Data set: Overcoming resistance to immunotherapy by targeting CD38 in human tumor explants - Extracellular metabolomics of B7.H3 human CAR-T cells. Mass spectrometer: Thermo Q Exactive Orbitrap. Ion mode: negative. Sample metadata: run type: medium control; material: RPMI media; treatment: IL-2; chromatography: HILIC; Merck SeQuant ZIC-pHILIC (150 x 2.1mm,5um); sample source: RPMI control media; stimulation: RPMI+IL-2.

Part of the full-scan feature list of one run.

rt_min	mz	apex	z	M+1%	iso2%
4.26	389.091	9.5e5	-	-	-
4.26	158.082	2.7e5	-	-	-
4.26	297.084	2.6e5	-	-	-
4.28	242.012	1.4e6	1	11	-
4.28	285.025	8.6e5	1	15	-
4.28	685.203	5.4e5	1	43	16
4.28	241.035	5.0e5	-	-	-
4.28	154.998	4.5e5	-	-	-
4.28	594.122	2.4e5	-	-	-
4.30	257.030	6.8e5	-	-	-
4.30	438.134	5.1e5	-	-	-
4.30	306.985	4.5e5	-	-	-
4.30	218.563	2.6e5	-	-	-
4.30	153.990	2.6e5	-	-	-
4.32	75.009	1.6e6	-	-	-
4.32	76.970	1.6e6	-	-	-
4.32	103.003	7.3e5	-	-	-
4.32	224.056	2.9e5	-	-	-
4.32	360.156	2.6e5	-	-	-
4.34	463.117	8.2e5	1	27	-
4.34	192.048	7.5e5	-	-	-
4.34	257.981	3.7e5	-	-	-
4.34	131.071	3.2e5	-	-	-
4.34	155.035	2.4e5	-	-	-
4.34	223.024	2.0e5	-	-	-
4.34	747.076	1.9e5	-	-	-
4.36	132.012	3.2e5	-	-	-
4.36	153.996	2.5e5	-	-	-
4.36	507.073	1.9e5	-	-	-
4.38	461.043	2.1e5	-	-	-
4.40	170.046	9.1e5	1	10	-
4.40	96.977	8.5e5	-	-	-
4.40	345.065	3.5e5	-	-	-
4.40	659.222	2.9e5	-	-	-
4.40	188.986	2.2e5	-	-	-
4.40	157.014	2.0e5	-	-	-
4.42	87.009	6.4e5	-	-	-
4.42	455.075	3.7e5	-	-	-
4.42	240.085	3.3e5	-	-	-
4.42	141.067	2.4e5	-	-	-
